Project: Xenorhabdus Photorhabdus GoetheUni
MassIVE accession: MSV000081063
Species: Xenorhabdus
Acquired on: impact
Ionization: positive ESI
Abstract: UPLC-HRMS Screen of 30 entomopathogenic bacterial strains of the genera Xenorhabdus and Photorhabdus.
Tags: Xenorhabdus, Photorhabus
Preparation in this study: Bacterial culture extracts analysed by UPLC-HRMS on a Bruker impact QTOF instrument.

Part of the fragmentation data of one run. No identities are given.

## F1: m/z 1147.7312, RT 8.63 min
(1147.736 100%),
(438.103 22%),
(353.062 21%),
(668.428 19%),
(751.468 19%),
(171.114 18%),
(162.905 16%),
(977.636 13%),
(733.463 12%),
(285.202 12%),
(569.362 11%),
(480.312 11%),
(752.477 10%),
(286.175 9%)

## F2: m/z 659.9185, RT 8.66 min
(133.085 100%),
(338.206 78%),
(239.139 68%),
(177.112 65%),
(286.176 60%),
(168.103 54%),
(451.289 49%),
(324.191 47%),
(131.088 37%),
(124.079 34%),
(153.100 33%),
(357.214 32%),
(109.073 31%),
(437.276 29%)

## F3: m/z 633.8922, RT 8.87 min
(633.894 100%),
(622.904 79%),
(623.405 68%),
(623.906 24%),
(169.097 20%),
(133.085 16%),
(268.165 15%),
(141.102 8%),
(177.113 8%),
(381.250 6%),
(624.407 6%),
(608.907 5%),
(573.372 5%),
(494.333 5%)

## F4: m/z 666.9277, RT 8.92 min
(338.207 100%),
(239.138 66%),
(451.292 57%),
(286.176 40%),
(133.085 33%),
(168.102 31%),
(310.212 30%),
(357.214 21%),
(215.139 20%),
(564.375 19%),
(177.112 18%),
(339.209 18%),
(452.294 16%),
(456.282 12%)

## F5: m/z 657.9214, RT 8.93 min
(338.207 100%),
(451.292 67%),
(239.139 59%),
(286.176 49%),
(310.212 32%),
(133.085 27%),
(357.213 26%),
(564.376 26%),
(168.102 24%),
(452.295 19%),
(215.138 17%),
(339.209 17%),
(456.282 17%),
(177.112 17%)

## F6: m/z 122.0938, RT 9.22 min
(109.942 100%),
(105.069 46%),
(103.053 35%),
(105.046 21%),
(104.053 20%),
(120.080 19%),
(122.095 15%),
(99.946 15%),
(106.068 14%),
(118.083 11%),
(115.052 9%),
(102.985 8%)

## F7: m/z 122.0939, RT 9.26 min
(105.068 100%),
(109.941 48%),
(103.053 47%),
(105.042 47%),
(99.946 9%),
(116.969 5%)

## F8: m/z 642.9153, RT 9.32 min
(133.085 100%),
(177.112 37%),
(109.073 35%),
(642.919 35%),
(102.066 24%),
(140.069 23%),
(308.197 22%),
(124.079 21%),
(129.090 21%),
(286.176 18%),
(211.107 18%),
(268.167 17%),
(131.089 16%),
(310.176 16%)

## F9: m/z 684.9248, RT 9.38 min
(133.085 100%),
(239.139 61%),
(338.208 52%),
(124.079 49%),
(168.103 46%),
(147.101 37%),
(103.074 32%),
(146.094 31%),
(153.100 30%),
(160.109 28%),
(177.113 22%),
(191.127 22%),
(310.212 20%),
(451.290 20%)

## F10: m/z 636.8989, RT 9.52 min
(296.160 100%),
(268.165 46%),
(409.244 37%),
(197.092 36%),
(297.163 18%),
(636.904 18%),
(169.097 16%),
(133.084 12%),
(269.170 9%),
(286.176 9%),
(410.245 8%),
(147.100 7%),
(177.113 6%),
(522.329 6%)

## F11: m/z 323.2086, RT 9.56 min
(323.208 100%),
(161.097 14%),
(165.055 12%),
(129.101 12%),
(105.068 11%),
(123.043 8%),
(203.107 7%),
(221.118 7%),
(180.114 5%),
(265.179 5%),
(203.972 5%),
(125.098 5%),
(247.240 5%),
(174.060 5%)

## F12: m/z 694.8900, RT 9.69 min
(694.894 100%),
(368.182 43%),
(269.113 41%),
(684.402 28%),
(481.267 25%),
(683.905 18%),
(692.382 17%),
(198.077 17%),
(270.116 15%),
(692.881 14%),
(177.112 13%),
(133.086 11%),
(693.383 10%),
(340.188 10%)

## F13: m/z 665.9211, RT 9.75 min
(338.207 100%),
(239.138 95%),
(168.102 66%),
(310.212 38%),
(665.918 31%),
(140.105 27%),
(451.291 27%),
(339.211 22%),
(240.142 15%),
(211.144 12%),
(133.085 10%),
(169.103 8%),
(311.215 7%),
(452.297 6%)

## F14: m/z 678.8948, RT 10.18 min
(678.897 100%),
(675.891 12%),
(336.192 8%),
(676.393 8%),
(237.124 6%),
(674.391 5%),
(239.139 5%),
(349.224 5%),
(138.090 5%),
(166.088 5%),
(667.908 4%),
(668.409 3%),
(674.893 3%),
(308.196 3%)

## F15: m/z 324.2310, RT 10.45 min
(105.069 100%),
(122.095 29%),
(324.233 26%),
(117.069 9%),
(106.072 9%),
(129.067 4%),
(103.055 4%),
(119.082 3%),
(191.104 3%),
(139.096 3%),
(179.153 3%),
(123.099 3%),
(139.020 3%),
(185.026 3%)

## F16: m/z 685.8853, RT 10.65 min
(685.885 100%),
(168.102 57%),
(239.139 49%),
(140.105 44%),
(387.707 27%),
(386.706 19%),
(681.411 19%),
(338.207 17%),
(215.139 15%),
(388.209 12%),
(310.212 11%),
(681.910 11%),
(388.705 10%),
(492.780 9%)

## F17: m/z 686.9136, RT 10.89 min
(686.914 100%),
(683.904 12%),
(684.405 12%),
(182.117 11%),
(168.101 7%),
(637.380 7%),
(154.122 7%),
(684.907 6%),
(239.140 6%),
(637.882 6%),
(253.154 5%),
(352.223 3%),
(638.390 3%),
(240.142 3%)

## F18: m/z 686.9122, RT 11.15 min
(686.914 100%),
(683.905 14%),
(684.407 8%),
(253.155 6%),
(684.910 6%),
(352.224 5%),
(675.918 4%),
(182.117 4%),
(676.425 3%),
(465.305 2%),
(338.209 2%),
(154.121 2%),
(676.925 2%),
(324.227 1%)

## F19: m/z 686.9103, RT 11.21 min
(686.913 100%),
(683.906 12%),
(684.405 9%),
(352.223 6%),
(253.154 6%),
(684.905 5%),
(182.118 4%),
(324.229 3%),
(676.423 3%),
(685.410 2%),
(465.310 2%),
(675.929 1%),
(154.121 1%),
(637.380 1%)

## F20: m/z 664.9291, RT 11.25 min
(352.223 100%),
(253.154 82%),
(664.931 55%),
(182.117 47%),
(324.228 40%),
(239.138 34%),
(338.207 30%),
(465.307 28%),
(168.102 19%),
(353.226 17%),
(310.212 16%),
(154.121 16%),
(254.158 14%),
(451.292 12%)

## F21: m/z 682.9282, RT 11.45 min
(196.132 100%),
(267.170 79%),
(366.239 55%),
(338.245 28%),
(168.138 27%),
(197.136 22%),
(253.154 18%),
(268.174 17%),
(367.240 14%),
(182.118 13%),
(226.951 10%),
(210.150 9%),
(429.270 9%),
(281.185 8%)

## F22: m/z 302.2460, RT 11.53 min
(298.346 100%),
(299.350 32%),
(105.069 21%),
(300.355 6%),
(122.096 2%),
(106.072 2%),
(302.250 2%),
(184.888 1%)

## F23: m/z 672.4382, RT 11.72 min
(196.133 100%),
(267.170 75%),
(366.238 58%),
(168.139 32%),
(338.243 22%),
(268.171 20%),
(197.136 17%),
(182.116 16%),
(479.326 15%),
(286.175 13%),
(357.213 12%),
(168.102 11%),
(367.248 10%),
(215.139 9%)

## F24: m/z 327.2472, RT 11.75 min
(186.222 100%),
(105.068 26%),
(184.204 23%),
(327.244 12%),
(109.098 10%),
(187.221 9%),
(126.034 7%),
(276.162 7%),
(107.087 6%),
(98.022 6%),
(107.963 6%),
(278.085 5%),
(203.087 5%),
(239.160 5%)

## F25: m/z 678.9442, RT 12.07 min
(352.261 100%),
(210.149 28%),
(281.185 23%),
(353.264 20%),
(380.254 12%),
(182.154 9%),
(282.189 4%),
(381.259 3%),
(211.152 3%),
(286.174 3%),
(169.097 2%),
(493.342 2%),
(357.214 2%),
(215.137 2%)

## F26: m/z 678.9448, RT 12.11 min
(281.186 100%),
(380.254 76%),
(210.149 67%),
(678.949 38%),
(352.260 31%),
(493.339 24%),
(381.258 20%),
(182.153 15%),
(282.191 13%),
(286.176 12%),
(357.214 8%),
(353.266 7%),
(494.340 7%),
(606.421 6%)

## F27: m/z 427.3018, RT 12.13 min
(427.303 100%),
(158.963 54%),
(315.120 28%),
(185.077 21%),
(226.950 20%),
(311.295 20%),
(105.066 16%),
(133.085 12%),
(109.099 12%),
(227.044 11%),
(107.967 11%),
(243.135 11%),
(218.045 10%),
(123.078 9%)

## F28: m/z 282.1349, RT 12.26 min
(252.126 100%),
(222.115 22%),
(243.120 19%),
(241.123 16%),
(229.123 12%),
(231.120 8%),
(264.125 6%),
(223.121 6%),
(253.128 5%),
(215.106 5%),
(259.134 4%),
(282.136 4%),
(207.092 4%),
(214.100 3%)

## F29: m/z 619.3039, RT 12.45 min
(619.306 100%),
(119.084 20%),
(601.295 7%),
(120.087 3%),
(133.084 3%),
(602.296 2%),
(129.986 2%),
(553.257 2%),
(598.328 2%),
(133.064 1%),
(311.168 1%),
(289.176 1%),
(486.241 1%),
(435.426 1%)

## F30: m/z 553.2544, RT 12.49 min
(553.256 100%),
(119.084 59%),
(120.087 25%),
(264.130 6%),
(263.129 6%),
(134.067 5%),
(133.063 4%),
(419.180 4%),
(135.078 3%),
(532.280 3%),
(121.091 3%),
(111.042 2%),
(265.132 2%),
(398.203 1%)

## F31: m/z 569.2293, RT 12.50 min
(569.230 100%),
(226.950 28%),
(158.962 13%),
(107.966 11%),
(479.164 9%),
(362.928 8%),
(301.214 7%),
(477.174 7%),
(175.957 7%),
(371.228 6%),
(453.129 6%),
(133.083 6%),
(449.159 6%),
(233.917 5%)

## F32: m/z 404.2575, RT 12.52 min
(311.295 100%),
(105.069 59%),
(312.299 53%),
(195.123 31%),
(158.082 21%),
(133.084 20%),
(401.382 16%),
(400.382 15%),
(140.068 13%),
(129.988 13%),
(250.139 11%),
(367.836 11%),
(247.050 10%),
(95.083 10%)

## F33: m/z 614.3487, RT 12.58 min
(119.084 100%),
(282.281 21%),
(283.284 10%),
(120.087 8%),
(133.066 7%),
(311.165 6%),
(133.084 6%),
(461.235 5%),
(97.099 5%),
(247.240 5%),
(225.096 5%),
(597.326 5%),
(265.252 5%),
(145.068 4%)

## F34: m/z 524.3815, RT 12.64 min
(359.244 100%),
(360.240 51%),
(239.237 35%),
(313.273 30%),
(359.745 27%),
(360.744 20%),
(241.024 13%),
(129.987 13%),
(177.113 12%),
(479.258 11%),
(123.116 10%),
(327.199 9%),
(95.083 9%),
(480.256 9%)

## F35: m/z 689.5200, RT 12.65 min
(354.268 100%),
(355.272 54%),
(353.266 48%),
(226.951 47%),
(359.245 33%),
(295.118 22%),
(362.924 12%),
(359.745 12%),
(360.741 12%),
(524.380 10%),
(239.236 10%),
(541.311 10%),
(356.275 10%),
(119.083 9%)

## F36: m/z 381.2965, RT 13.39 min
(141.112 100%),
(112.086 32%),
(381.298 12%),
(157.083 6%),
(107.964 6%),
(98.070 5%),
(142.114 4%),
(174.987 4%),
(129.988 4%),
(225.043 4%),
(379.318 3%),
(121.099 3%),
(140.960 3%),
(133.086 3%)

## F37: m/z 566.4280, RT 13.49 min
(387.275 100%),
(226.951 75%),
(254.146 64%),
(387.776 36%),
(267.268 34%),
(388.272 33%),
(241.023 33%),
(388.775 33%),
(158.965 24%),
(433.245 24%),
(255.144 24%),
(95.085 22%),
(415.237 18%),
(507.287 18%)

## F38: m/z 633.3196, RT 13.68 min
(633.321 100%),
(119.084 71%),
(120.088 22%),
(580.317 7%),
(612.341 6%),
(226.952 6%),
(133.064 5%),
(462.238 3%),
(121.090 2%),
(614.342 2%),
(129.053 2%),
(243.103 2%),
(601.294 2%),
(311.165 2%)

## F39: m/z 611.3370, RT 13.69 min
(119.084 100%),
(609.341 26%),
(183.172 18%),
(329.235 15%),
(133.065 12%),
(177.112 9%),
(129.987 9%),
(117.089 7%),
(415.255 7%),
(471.181 7%),
(514.194 7%),
(249.153 6%),
(129.053 6%),
(95.085 6%)

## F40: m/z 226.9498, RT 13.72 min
(96.936 100%),
(114.948 42%),
(116.969 39%),
(155.971 30%),
(141.933 27%),
(137.962 26%),
(97.940 24%),
(117.975 19%),
(129.971 18%),
(132.955 17%),
(124.115 16%),
(144.080 16%),
(117.939 16%),
(116.029 15%)

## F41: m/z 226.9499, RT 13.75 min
(96.936 100%),
(137.964 46%),
(127.976 26%),
(126.967 25%),
(124.944 24%),
(159.947 21%),
(141.934 20%),
(155.973 20%),
(118.966 19%),
(96.078 13%),
(153.958 12%),
(138.963 12%),
(114.945 12%),
(115.054 11%)

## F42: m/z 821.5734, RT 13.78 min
(141.112 100%),
(119.084 51%),
(112.085 36%),
(722.496 17%),
(681.473 15%),
(142.114 9%),
(682.474 7%),
(226.951 7%),
(98.069 6%),
(723.502 6%),
(111.042 5%),
(120.088 5%),
(146.095 4%),
(679.453 4%)

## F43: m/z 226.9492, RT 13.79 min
(114.948 100%),
(96.936 91%),
(137.962 57%),
(127.972 48%),
(165.969 38%),
(128.963 28%),
(95.046 22%),
(156.974 22%),
(117.931 21%),
(126.968 21%),
(129.965 21%),
(153.957 21%),
(98.951 19%),
(142.934 19%)

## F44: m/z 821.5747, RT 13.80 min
(141.112 100%),
(119.084 61%),
(112.085 36%),
(681.470 15%),
(722.499 13%),
(723.501 8%),
(142.115 7%),
(682.476 6%),
(133.063 5%),
(120.088 5%),
(226.951 5%),
(679.457 4%),
(146.096 4%),
(98.070 3%)

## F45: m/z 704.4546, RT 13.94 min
(704.457 100%),
(119.084 39%),
(120.087 13%),
(226.951 9%),
(683.477 4%),
(129.054 3%),
(121.091 2%),
(135.079 2%),
(158.964 2%),
(682.475 1%),
(430.914 1%),
(419.185 1%),
(133.063 1%)

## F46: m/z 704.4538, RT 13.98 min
(704.457 100%),
(119.084 39%),
(120.088 15%),
(226.951 7%),
(683.476 4%),
(129.053 2%),
(419.182 2%),
(158.965 2%),
(682.476 2%),
(362.925 1%),
(121.092 1%),
(135.080 1%),
(684.483 1%),
(111.043 1%)

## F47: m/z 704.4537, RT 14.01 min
(704.458 100%),
(119.084 44%),
(120.087 16%),
(226.951 11%),
(683.481 4%),
(121.091 3%),
(158.964 2%),
(129.053 2%),
(362.925 2%),
(135.079 2%),
(682.473 2%),
(430.913 2%),
(569.380 1%),
(111.043 1%)

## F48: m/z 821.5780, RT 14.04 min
(141.112 100%),
(119.084 50%),
(112.085 29%),
(722.499 16%),
(681.472 15%),
(723.503 7%),
(682.476 6%),
(142.115 6%),
(98.070 5%),
(120.088 4%),
(146.095 4%),
(679.457 4%),
(588.426 3%),
(133.063 2%)

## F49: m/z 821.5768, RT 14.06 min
(141.112 100%),
(119.084 53%),
(112.085 32%),
(722.498 16%),
(681.472 15%),
(723.503 7%),
(682.475 7%),
(142.115 7%),
(98.070 5%),
(120.088 4%),
(679.457 4%),
(146.095 3%),
(133.063 3%),
(751.524 2%)

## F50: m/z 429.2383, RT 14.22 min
(158.964 100%),
(226.952 71%),
(311.294 8%),
(228.955 4%),
(409.382 4%),
(227.953 3%),
(137.131 3%),
(191.179 3%),
(95.086 3%),
(129.127 3%),
(229.190 2%),
(182.896 2%),
(427.387 2%),
(259.240 2%)

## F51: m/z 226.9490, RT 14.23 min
(96.936 100%),
(155.975 57%),
(114.947 44%),
(97.942 41%),
(119.974 33%),
(101.963 29%),
(184.108 28%),
(101.043 27%),
(137.965 26%),
(131.950 25%),
(110.967 25%),
(118.063 25%),
(138.965 24%),
(158.963 23%)

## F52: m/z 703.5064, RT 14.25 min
(226.951 100%),
(133.085 60%),
(362.925 46%),
(430.914 44%),
(703.507 42%),
(177.112 41%),
(221.139 16%),
(119.084 15%),
(144.077 13%),
(361.327 13%),
(166.091 13%),
(158.963 12%),
(360.322 11%),
(498.902 10%)

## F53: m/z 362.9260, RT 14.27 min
(158.964 100%),
(360.323 34%),
(226.949 24%),
(184.888 9%),
(361.143 9%),
(159.969 5%),
(139.041 5%),
(227.956 5%),
(361.322 4%),
(314.202 4%),
(255.086 3%),
(222.943 3%),
(142.935 3%),
(185.888 3%)

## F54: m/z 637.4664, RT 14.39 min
(226.951 100%),
(362.926 34%),
(430.914 19%),
(158.964 17%),
(283.263 13%),
(119.083 8%),
(133.085 7%),
(294.938 6%),
(637.470 6%),
(498.901 6%),
(265.962 5%),
(141.113 5%),
(357.267 4%),
(227.955 4%)

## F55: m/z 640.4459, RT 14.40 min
(119.084 100%),
(211.205 44%),
(226.951 30%),
(357.264 29%),
(491.335 16%),
(135.080 13%),
(358.266 11%),
(133.085 10%),
(212.206 10%),
(158.964 9%),
(265.962 9%),
(111.042 8%),
(129.053 8%),
(177.112 8%)

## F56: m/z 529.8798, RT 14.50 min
(133.085 100%),
(226.951 43%),
(177.112 35%),
(327.203 30%),
(489.430 24%),
(158.964 21%),
(205.107 19%),
(168.106 18%),
(140.068 18%),
(265.165 12%),
(131.068 12%),
(102.067 11%),
(184.887 10%),
(490.434 9%)

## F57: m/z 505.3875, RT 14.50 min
(133.085 100%),
(177.113 70%),
(102.066 38%),
(129.986 35%),
(144.076 29%),
(184.887 29%),
(501.374 28%),
(221.140 25%),
(197.976 22%),
(166.089 21%),
(226.952 21%),
(160.968 19%),
(188.103 19%),
(155.100 19%)

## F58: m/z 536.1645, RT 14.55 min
(281.051 100%),
(147.064 58%),
(299.061 50%),
(149.044 31%),
(415.038 24%),
(129.986 22%),
(282.052 21%),
(503.111 16%),
(283.049 16%),
(221.084 16%),
(326.965 14%),
(300.062 13%),
(416.036 12%),
(341.017 12%)

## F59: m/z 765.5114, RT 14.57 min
(141.112 100%),
(119.084 46%),
(112.085 27%),
(625.410 13%),
(666.436 13%),
(226.951 11%),
(142.115 7%),
(98.069 6%),
(626.413 6%),
(667.442 6%),
(101.069 4%),
(623.394 4%),
(133.063 4%),
(120.088 3%)

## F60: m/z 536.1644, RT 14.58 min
(281.051 100%),
(299.061 54%),
(147.064 50%),
(149.044 41%),
(415.038 30%),
(282.052 24%),
(503.104 17%),
(265.963 14%),
(300.063 13%),
(283.047 13%),
(226.951 12%),
(341.018 11%),
(129.987 11%),
(326.966 11%)

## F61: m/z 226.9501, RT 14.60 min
(96.936 100%),
(137.964 73%),
(114.090 46%),
(130.066 30%),
(157.081 28%),
(162.907 26%),
(105.044 26%),
(106.062 26%),
(96.082 25%),
(129.973 25%),
(183.098 25%),
(132.081 24%),
(145.086 22%),
(184.891 22%)

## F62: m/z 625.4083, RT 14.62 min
(119.084 100%),
(226.951 67%),
(495.264 29%),
(265.963 19%),
(158.964 15%),
(218.920 14%),
(439.206 14%),
(607.390 14%),
(551.330 13%),
(129.986 10%),
(133.084 10%),
(120.089 9%),
(496.266 9%),
(216.923 9%)

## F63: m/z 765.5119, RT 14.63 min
(141.113 100%),
(226.951 53%),
(101.069 49%),
(119.084 27%),
(112.085 25%),
(362.927 18%),
(666.436 15%),
(158.964 14%),
(625.408 14%),
(430.912 13%),
(98.070 10%),
(265.963 7%),
(129.986 7%),
(521.453 6%)

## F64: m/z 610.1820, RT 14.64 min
(355.070 100%),
(221.084 37%),
(356.071 32%),
(281.051 31%),
(357.068 21%),
(266.999 18%),
(239.094 18%),
(299.061 16%),
(149.044 15%),
(147.065 15%),
(285.010 14%),
(400.984 12%),
(282.052 9%),
(226.952 8%)

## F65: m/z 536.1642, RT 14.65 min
(281.051 100%),
(265.963 41%),
(299.061 40%),
(129.986 39%),
(415.036 36%),
(147.065 35%),
(226.951 35%),
(282.050 30%),
(158.964 27%),
(503.102 23%),
(283.046 21%),
(149.043 18%),
(416.039 16%),
(221.083 16%)

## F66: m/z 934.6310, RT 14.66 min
(226.951 100%),
(158.964 36%),
(362.926 21%),
(271.115 20%),
(265.962 15%),
(521.454 15%),
(129.986 10%),
(527.295 9%),
(259.170 8%),
(242.924 7%),
(498.901 7%),
(430.915 7%),
(243.938 6%),
(493.422 6%)

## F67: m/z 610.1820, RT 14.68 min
(355.069 100%),
(221.084 37%),
(356.070 32%),
(281.051 27%),
(147.064 20%),
(266.999 19%),
(357.068 19%),
(239.095 15%),
(285.010 14%),
(149.044 14%),
(299.061 13%),
(400.984 13%),
(415.036 10%),
(610.183 8%)

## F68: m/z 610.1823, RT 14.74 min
(355.070 100%),
(221.084 36%),
(356.070 31%),
(281.051 27%),
(266.999 19%),
(357.068 18%),
(147.064 17%),
(149.044 15%),
(239.095 15%),
(299.062 14%),
(285.010 11%),
(610.185 10%),
(400.984 10%),
(415.037 8%)

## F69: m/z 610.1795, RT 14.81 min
(355.070 100%),
(221.084 40%),
(356.070 34%),
(281.051 27%),
(357.069 21%),
(266.999 20%),
(147.064 16%),
(239.095 15%),
(299.060 14%),
(149.044 13%),
(400.985 11%),
(415.037 9%),
(610.183 9%),
(285.010 8%)

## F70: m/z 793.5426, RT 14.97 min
(141.112 100%),
(119.084 31%),
(112.085 27%),
(694.466 20%),
(651.426 9%),
(695.470 9%),
(98.069 8%),
(133.063 7%),
(239.236 6%),
(517.352 6%),
(385.294 5%),
(142.114 4%),
(560.394 4%),
(226.951 4%)

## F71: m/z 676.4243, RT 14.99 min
(676.426 100%),
(663.453 73%),
(495.265 59%),
(607.391 54%),
(551.328 49%),
(439.203 17%),
(119.084 16%),
(664.456 15%),
(608.393 11%),
(552.330 11%),
(496.269 9%),
(120.087 8%),
(226.951 5%),
(239.236 4%)

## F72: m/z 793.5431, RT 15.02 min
(141.112 100%),
(119.084 30%),
(112.085 28%),
(694.467 26%),
(651.425 12%),
(695.471 10%),
(142.115 7%),
(133.064 7%),
(226.951 6%),
(517.353 5%),
(98.069 5%),
(239.237 4%),
(385.294 4%),
(560.396 4%)

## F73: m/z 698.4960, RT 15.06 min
(226.951 100%),
(119.084 41%),
(158.964 23%),
(362.925 20%),
(430.912 13%),
(663.451 10%),
(294.939 8%),
(120.087 5%),
(551.323 5%),
(664.455 5%),
(495.264 5%),
(607.388 5%),
(135.080 5%),
(694.570 5%)
